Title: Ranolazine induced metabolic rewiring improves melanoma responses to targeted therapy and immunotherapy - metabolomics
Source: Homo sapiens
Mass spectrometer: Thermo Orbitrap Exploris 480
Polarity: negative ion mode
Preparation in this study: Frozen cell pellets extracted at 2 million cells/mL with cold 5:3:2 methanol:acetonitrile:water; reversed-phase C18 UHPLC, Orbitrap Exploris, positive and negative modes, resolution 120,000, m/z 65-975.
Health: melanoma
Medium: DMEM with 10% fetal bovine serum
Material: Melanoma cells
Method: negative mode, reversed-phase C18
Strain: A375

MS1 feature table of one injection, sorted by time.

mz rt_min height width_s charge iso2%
916.966 2.02 4.0e5 1 2 -
203.087 2.02 3.2e5 2 - -
455.268 2.02 3.1e5 3 - -
791.541 2.02 2.5e5 9 - -
737.894 2.02 2.4e5 1 - -
738.507 2.02 4.5e5 2 - -
765.527 2.02 4.4e5 2 - -
118.927 2.02 4.3e5 2 - -
145.051 2.02 3.6e5 2 - -
762.520 2.02 2.6e5 9 - -
814.560 2.02 2.6e5 7 - -
353.216 2.03 4.0e5 2 - -
256.236 2.03 3.5e5 2 - -
733.550 2.03 2.8e5 6 - -
761.535 2.03 2.7e5 3 - -
790.538 2.03 5.8e5 2 - -
357.247 2.03 3.6e5 9 - -
732.482 2.03 3.0e5 9 - -
145.963 2.03 2.8e5 13 - -
421.148 2.04 5.9e5 2 - -
270.207 2.04 4.9e5 1 - -
808.513 2.04 3.7e5 10 - -
327.218 2.04 2.0e5 1 - -
115.051 2.04 1.8e5 4 - -
397.254 2.04 2.5e5 2 - -
287.186 2.04 2.0e5 2 - -
375.257 2.04 1.7e5 12 - -
784.514 2.05 3.1e5 7 - -
171.103 2.05 2.8e5 10 - -
403.197 2.05 1.6e5 2 - -
430.182 2.05 1.5e5 2 - -
137.892 2.05 1.2e5 2 - -
132.868 2.05 1.1e5 2 - -
811.532 2.05 6.9e5 12 - -
357.134 2.05 5.9e5 2 - -
489.278 2.05 5.6e5 2 1 -
357.123 2.05 5.3e5 10 - -
482.254 2.05 5.2e5 5 - -
812.545 2.05 5.0e5 10 1 -
790.552 2.05 4.3e5 6 - -
135.895 2.05 3.4e5 2 - -
759.566 2.05 3.3e5 6 - -
395.247 2.05 3.0e5 1 - -
309.171 2.05 2.4e5 1 - -
146.966 2.05 2.0e5 2 - -
347.207 2.05 1.8e5 2 - -
315.181 2.05 1.7e5 2 - -
444.143 2.05 1.3e5 5 - -
345.192 2.05 1.1e5 2 - -
401.302 2.06 4.5e5 2 - -
289.054 2.06 2.1e5 2 - -
917.980 2.06 2.0e5 1 - -
291.160 2.06 1.9e5 2 - -
211.127 2.06 1.9e5 5 - -
345.228 2.06 1.8e5 2 - -
504.060 2.06 1.7e5 2 - -
329.197 2.06 1.7e5 2 - -
431.229 2.06 1.4e5 2 - -
359.171 2.06 1.3e5 2 - -
166.051 2.06 1.2e5 2 - -
357.192 2.06 1.1e5 3 - -
373.242 2.06 1.1e5 4 - -
101.061 2.06 9.0e4 9 - -
859.531 2.06 8.4e4 2 - -
365.088 2.06 1.7e5 2 - -
387.287 2.06 1.5e5 2 - -
325.202 2.06 1.2e5 7 - -
311.117 2.06 2.4e5 9 - -
959.019 2.06 2.2e5 5 - -
296.187 2.06 1.9e5 1 - -
571.312 2.06 1.6e5 1 - -
445.296 2.06 1.4e5 2 - -
195.139 2.06 1.1e5 2 - -
155.108 2.06 1.0e5 5 - -
373.223 2.06 1.0e5 5 - -
796.513 2.06 9.9e4 7 - -
361.187 2.06 8.7e4 1 - -
201.077 2.06 8.4e4 7 - -
421.244 2.06 8.3e4 2 - -
825.548 2.06 7.7e4 6 - -
169.123 2.06 7.6e4 2 - -
166.994 2.06 6.6e4 2 - -
92.950 2.06 6.4e4 5 - -
183.103 2.06 6.3e4 4 - -
621.335 2.06 6.3e4 1 - -
403.234 2.06 5.2e4 3 - -
229.181 2.07 3.9e5 2 - -
554.346 2.07 3.1e5 3 1 -
375.239 2.07 2.4e5 2 - -
481.247 2.07 2.4e5 3 2 -
429.080 2.07 1.9e5 1 - -
449.249 2.07 1.7e5 2 - -
74.025 2.07 1.5e5 8 - -
792.553 2.07 1.2e5 3 - -
297.244 2.07 1.2e5 10 - -
822.529 2.07 1.0e5 7 - -
445.139 2.07 8.6e4 2 - -
734.554 2.07 8.0e4 4 - -
257.140 2.07 7.6e4 6 - -
242.176 2.07 7.3e4 3 - -
